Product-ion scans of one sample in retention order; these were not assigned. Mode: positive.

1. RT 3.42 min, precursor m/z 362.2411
362.2395 <1000>

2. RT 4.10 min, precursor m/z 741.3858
741.3852 <1000>

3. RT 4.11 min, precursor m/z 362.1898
177.1127 <332> | 227.0564 <238> | 245.0669 <254> | 360.2028 <232> | 362.1871 <1000>

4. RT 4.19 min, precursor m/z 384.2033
144.0760 <133> | 233.0689 <130> | 381.7008 <121> | 384.2006 <1000>

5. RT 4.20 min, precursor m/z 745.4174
742.3959 <45> | 745.4177 <1000>

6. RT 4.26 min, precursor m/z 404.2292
174.0697 <617> | 177.1106 <871> | 183.0757 <917> | 218.0941 <700> | 221.1390 <521> | 227.0573 <627> | 233.0692 <1000> | 240.1087 <899> | 262.1228 <857> | 277.0923 <913> | 321.1245 <691> | 381.1920 <534>

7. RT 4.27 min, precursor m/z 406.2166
120.0453 <110> | 177.1118 <106> | 196.0830 <119> | 233.0720 <166> | 263.0715 <124> | 277.1059 <100> | 403.7117 <215> | 406.2164 <1000>

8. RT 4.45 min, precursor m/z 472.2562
133.0852 <88> | 155.0702 <53> | 166.0889 <111> | 177.1087 <59> | 233.0700 <67> | 469.2455 <144> | 469.7479 <88> | 470.2496 <152> | 470.7422 <58> | 472.2550 <1000>

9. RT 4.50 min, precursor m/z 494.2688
133.0853 <94> | 144.0731 <56> | 177.1093 <130> | 188.1020 <47> | 491.2545 <81> | 491.7590 <80> | 492.2569 <70> | 494.2677 <1000>

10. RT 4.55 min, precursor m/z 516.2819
133.0851 <103> | 144.0733 <93> | 166.0903 <109> | 177.1100 <49> | 245.1126 <50> | 513.2786 <59> | 513.7726 <129> | 514.7668 <68> | 516.2802 <1000>

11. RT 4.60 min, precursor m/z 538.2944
133.0856 <107> | 166.0867 <56> | 536.2724 <59> | 538.2936 <1000>

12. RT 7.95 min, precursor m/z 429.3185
323.3127 <107> | 324.3150 <31> | 429.3176 <1000>

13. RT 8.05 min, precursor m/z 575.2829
455.3351 <175> | 495.3257 <70> | 575.2824 <1000>

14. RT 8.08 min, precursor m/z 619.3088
239.0884 <12> | 499.3608 <84> | 500.3653 <19> | 619.3087 <1000>

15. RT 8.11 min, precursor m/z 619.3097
133.0845 <22> | 195.0647 <26> | 499.3604 <64> | 500.3580 <37> | 539.3472 <46> | 617.3651 <29> | 619.3090 <1000>

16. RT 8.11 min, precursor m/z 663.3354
543.3889 <40> | 544.3919 <12> | 562.4212 <15> | 563.4108 <17> | 583.3802 <22> | 661.3881 <21> | 663.3356 <1000>

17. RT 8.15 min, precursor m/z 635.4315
133.0857 <45> | 177.1106 <46> | 539.4131 <47> | 556.4327 <38> | 635.4329 <1000>

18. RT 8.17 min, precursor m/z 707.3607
587.4216 <67> | 606.4148 <35> | 607.4305 <79> | 608.4380 <36> | 707.3598 <1000>

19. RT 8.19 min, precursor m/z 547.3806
144.0787 <30> | 547.3802 <1000>

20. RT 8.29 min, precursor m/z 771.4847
133.0858 <29> | 771.4856 <1000>

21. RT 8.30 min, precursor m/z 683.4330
683.4326 <1000>

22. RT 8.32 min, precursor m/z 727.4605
248.2075 <11> | 727.4614 <1000>

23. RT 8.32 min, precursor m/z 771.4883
771.4870 <1000>

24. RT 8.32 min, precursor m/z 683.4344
133.0840 <17> | 683.4339 <1000>

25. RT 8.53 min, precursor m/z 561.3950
561.3951 <1000>

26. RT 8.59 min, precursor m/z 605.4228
605.4235 <1000>

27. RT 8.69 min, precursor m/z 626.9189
133.0855 <773> | 144.0766 <459> | 166.0895 <576> | 177.1106 <1000> | 188.1011 <386> | 210.1212 <314> | 289.1614 <347> | 331.1756 <384> | 333.1856 <445> | 377.2089 <611> | 457.3080 <246>

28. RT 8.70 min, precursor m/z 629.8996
133.0861 <89> | 166.0881 <75> | 177.1113 <61> | 188.0994 <49> | 333.1859 <59> | 626.8953 <45> | 629.8983 <1000>

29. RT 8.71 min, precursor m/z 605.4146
131.0699 <134> | 133.0847 <625> | 144.0769 <342> | 166.0904 <432> | 177.1108 <398> | 188.1033 <524> | 221.1413 <303> | 232.1283 <175> | 289.1600 <251> | 290.1680 <171> | 305.2413 <133> | 331.1719 <143> | 333.1882 <383> | 377.2131 <160> | 421.2367 <148> | 605.4216 <1000>

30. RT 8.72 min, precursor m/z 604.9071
121.0619 <263> | 133.0863 <1000> | 144.0782 <728> | 166.0891 <339> | 177.1105 <863> | 210.1147 <429> | 221.1438 <229> | 232.1311 <236> | 261.2236 <355> | 287.1469 <269> | 289.1583 <209> | 305.1588 <265> | 305.2476 <245> | 331.1673 <279> | 333.1871 <638> | 377.2174 <434> | 463.2616 <319>

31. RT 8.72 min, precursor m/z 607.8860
144.0755 <73> | 166.0885 <45> | 177.1114 <92> | 289.1659 <45> | 333.1902 <55> | 377.2139 <47> | 604.8750 <49> | 605.4231 <112> | 607.8843 <1000>

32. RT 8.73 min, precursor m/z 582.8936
102.0667 <248> | 133.0843 <1000> | 144.0763 <484> | 146.0933 <237> | 166.0887 <684> | 177.1117 <584> | 221.1372 <510> | 227.2377 <186> | 265.1620 <245> | 289.1585 <523> | 333.1903 <738> | 334.1936 <261> | 377.2128 <451> | 399.2694 <196> | 421.2458 <354>

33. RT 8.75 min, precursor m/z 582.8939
117.0885 <149> | 133.0852 <1000> | 144.0751 <425> | 161.1142 <94> | 166.0910 <375> | 177.1124 <353> | 188.1035 <192> | 199.0947 <125> | 210.1182 <103> | 221.1369 <237> | 289.1617 <240> | 331.1708 <90> | 333.1891 <301> | 375.1931 <140> | 377.2139 <173> | 385.2527 <94> | 399.2619 <99> | 419.2212 <107> | 463.2462 <123> | 567.3004 <99>

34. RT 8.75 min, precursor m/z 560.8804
102.0687 <188> | 124.0784 <288> | 133.0860 <1000> | 144.0759 <736> | 166.0895 <759> | 177.1119 <952> | 178.1133 <182> | 188.1000 <266> | 221.1368 <293> | 289.1613 <379> | 305.2471 <172> | 333.1887 <825> | 334.1937 <191> | 375.2009 <237> | 376.2016 <181> | 377.2133 <537> | 399.2619 <194> | 525.2883 <248>

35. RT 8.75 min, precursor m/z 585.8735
133.0836 <83> | 144.0749 <105> | 166.0895 <69> | 177.1116 <80> | 188.1017 <39> | 289.1611 <35> | 333.1891 <68> | 413.2790 <35> | 419.2138 <37> | 582.3466 <30> | 585.8741 <1000>

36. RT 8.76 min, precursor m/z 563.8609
133.0839 <85> | 144.0759 <64> | 166.0900 <46> | 177.1133 <67> | 188.1019 <33> | 221.1363 <20> | 333.1854 <44> | 334.1908 <16> | 377.2101 <35> | 419.2214 <20> | 435.2178 <19> | 560.8586 <17> | 561.3917 <36> | 563.8602 <1000>

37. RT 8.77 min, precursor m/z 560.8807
102.0645 <179> | 117.0903 <232> | 122.0644 <190> | 124.0788 <151> | 133.0853 <897> | 144.0761 <645> | 155.0993 <174> | 166.0883 <499> | 177.1118 <1000> | 188.1021 <724> | 221.1351 <345> | 265.1644 <177> | 277.0982 <228> | 289.1628 <323> | 331.1722 <159> | 333.1846 <530> | 334.1932 <171> | 377.2117 <546> | 421.2404 <199> | 435.2254 <209> | 463.2444 <157> | 479.2397 <155>

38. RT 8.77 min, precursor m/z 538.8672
102.0677 <113> | 133.0843 <688> | 144.0747 <440> | 166.0897 <543> | 177.1114 <1000> | 178.1159 <120> | 188.1000 <175> | 199.0943 <151> | 199.1256 <113> | 221.1374 <245> | 265.1572 <109> | 289.1602 <208> | 290.1650 <106> | 333.1873 <397> | 340.3220 <280> | 375.2007 <235> | 377.2142 <352> | 419.2239 <122> | 421.2443 <132> | 422.2437 <109> | 507.2814 <129> | 525.2790 <196>

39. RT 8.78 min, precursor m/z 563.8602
133.0841 <52> | 144.0739 <117> | 166.0867 <33> | 177.1088 <59> | 188.1007 <45> | 221.1343 <30> | 282.2791 <45> | 287.1499 <33> | 333.1898 <57> | 375.1862 <29> | 377.2069 <36> | 561.3975 <124> | 563.8600 <1000>

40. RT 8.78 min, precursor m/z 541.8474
133.0850 <56> | 144.0756 <34> | 166.0888 <37> | 177.1105 <60> | 178.1160 <17> | 283.2624 <22> | 289.1609 <24> | 333.1879 <67> | 340.3201 <54> | 341.3219 <18> | 375.1914 <15> | 377.2165 <22> | 400.2637 <18> | 413.2863 <15> | 419.2282 <17> | 421.2388 <23> | 435.2135 <16> | 525.2891 <22> | 538.3387 <15> | 538.8345 <34> | 539.3412 <53> | 541.8467 <1000>

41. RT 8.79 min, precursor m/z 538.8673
102.0666 <151> | 133.0852 <1000> | 144.0756 <451> | 166.0873 <361> | 177.1121 <698> | 178.1140 <116> | 188.1008 <211> | 221.1351 <182> | 283.2581 <153> | 289.1593 <220> | 309.1873 <116> | 333.1869 <427> | 334.1934 <189> | 340.3192 <299> | 375.1998 <130> | 377.2103 <345> | 419.2204 <134> | 421.2426 <119> | 463.2533 <190> | 525.2924 <157>

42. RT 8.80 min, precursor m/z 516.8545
117.0892 <167> | 133.0849 <1000> | 144.0761 <646> | 155.0989 <139> | 166.0889 <371> | 177.1105 <861> | 178.1133 <141> | 188.1012 <180> | 199.1230 <164> | 221.1387 <469> | 243.1180 <146> | 265.1653 <142> | 289.1620 <303> | 333.1894 <623> | 375.2021 <292> | 377.2113 <461> | 419.2259 <256> | 443.2868 <142>

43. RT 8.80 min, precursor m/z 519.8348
124.0811 <23> | 133.0842 <50> | 144.0729 <44> | 162.9873 <22> | 166.0890 <24> | 177.1112 <52> | 178.1160 <25> | 210.1130 <16> | 289.1649 <15> | 333.1884 <43> | 334.1991 <16> | 359.2092 <19> | 377.2129 <26> | 378.2176 <15> | 399.2705 <18> | 507.2751 <15> | 516.8195 <22> | 517.3462 <20> | 517.3728 <24> | 519.8340 <1000>

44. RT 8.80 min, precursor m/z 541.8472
133.0852 <104> | 144.0738 <51> | 177.1125 <71> | 283.2609 <36> | 333.1905 <76> | 334.1936 <39> | 340.3190 <96> | 375.2000 <33> | 377.2101 <57> | 413.2844 <30> | 419.2232 <34> | 481.2663 <29> | 538.8448 <64> | 541.8473 <1000>

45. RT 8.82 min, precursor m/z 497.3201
117.0920 <11> | 131.0667 <12> | 133.0855 <43> | 144.0756 <32> | 146.0946 <12> | 166.0891 <31> | 177.1109 <42> | 188.1029 <21> | 221.1384 <12> | 261.1273 <13> | 289.1617 <19> | 333.1853 <47> | 375.1978 <16> | 377.2127 <27> | 413.2843 <11> | 419.2216 <13> | 421.2378 <11> | 443.2959 <16> | 472.2983 <12> | 494.3097 <36> | 494.8077 <27> | 495.3113 <17> | 497.3197 <1000>

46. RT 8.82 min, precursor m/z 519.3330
133.0851 <49> | 144.0760 <53> | 162.9878 <21> | 166.0890 <27> | 177.1128 <47> | 188.1021 <11> | 221.1357 <22> | 289.1613 <19> | 309.1928 <11> | 333.1898 <38> | 334.1937 <13> | 359.2098 <12> | 375.2062 <12> | 377.2146 <32> | 429.2747 <11> | 463.2490 <11> | 481.2599 <21> | 516.3209 <26> | 516.8243 <25> | 517.3293 <11> | 517.3721 <22> | 519.3314 <1000>

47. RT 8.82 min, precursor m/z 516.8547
102.0679 <137> | 133.0858 <1000> | 144.0754 <351> | 146.0939 <176> | 166.0865 <316> | 175.0953 <184> | 177.1116 <638> | 199.0981 <200> | 217.1032 <138> | 221.1361 <137> | 289.1605 <249> | 331.1721 <154> | 333.1869 <502> | 375.2015 <216> | 377.2165 <310> | 378.2137 <315> | 399.2654 <149> | 419.2212 <250> | 481.2579 <224>

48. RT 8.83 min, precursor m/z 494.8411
102.0651 <176> | 133.0844 <1000> | 144.0760 <469> | 166.0882 <415> | 175.0973 <98> | 177.1114 <607> | 178.1148 <93> | 188.1019 <219> | 221.1390 <158> | 289.1648 <170> | 333.1875 <344> | 375.1985 <132> | 377.2152 <250> | 378.2202 <114> | 385.2535 <102> | 399.2731 <103> | 419.2249 <142> | 437.2284 <161> | 443.2932 <119> | 457.3150 <112> | 464.2587 <91>

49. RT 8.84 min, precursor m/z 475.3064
124.0799 <16> | 133.0853 <63> | 144.0750 <60> | 166.0880 <17> | 171.1354 <67> | 172.1395 <14> | 177.1111 <71> | 188.0992 <16> | 199.0927 <13> | 221.1367 <18> | 227.1993 <82> | 228.2069 <23> | 289.1608 <13> | 333.1898 <43> | 375.2134 <15> | 377.2121 <34> | 419.2260 <22> | 437.2350 <12> | 457.3137 <14> | 472.2988 <57> | 472.7922 <47> | 473.3028 <16> | 473.3450 <29> | 475.3057 <1000>

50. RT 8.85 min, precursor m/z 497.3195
133.0857 <45> | 144.0754 <58> | 166.0898 <38> | 177.1106 <46> | 188.1019 <18> | 207.0584 <13> | 289.1644 <33> | 290.1657 <15> | 331.1713 <13> | 333.1870 <46> | 377.2103 <31> | 399.2732 <16> | 413.2828 <15> | 421.2415 <19> | 435.2148 <18> | 457.3058 <17> | 481.2645 <14> | 494.3125 <35> | 494.8098 <32> | 495.3135 <23> | 497.3192 <1000>

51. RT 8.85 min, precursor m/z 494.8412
131.0667 <153> | 133.0846 <1000> | 144.0748 <516> | 155.1001 <181> | 166.0869 <193> | 177.1116 <980> | 188.1012 <172> | 221.1353 <179> | 240.1096 <186> | 265.1666 <145> | 279.2020 <181> | 289.1583 <263> | 331.1712 <156> | 333.1886 <580> | 377.2146 <359> | 378.2218 <196> | 399.2660 <137> | 419.2302 <238> | 435.2224 <168> | 481.2610 <211>

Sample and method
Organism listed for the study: Homo sapiens
Acquired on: maXis
Sample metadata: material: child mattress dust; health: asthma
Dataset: Mattress Dust
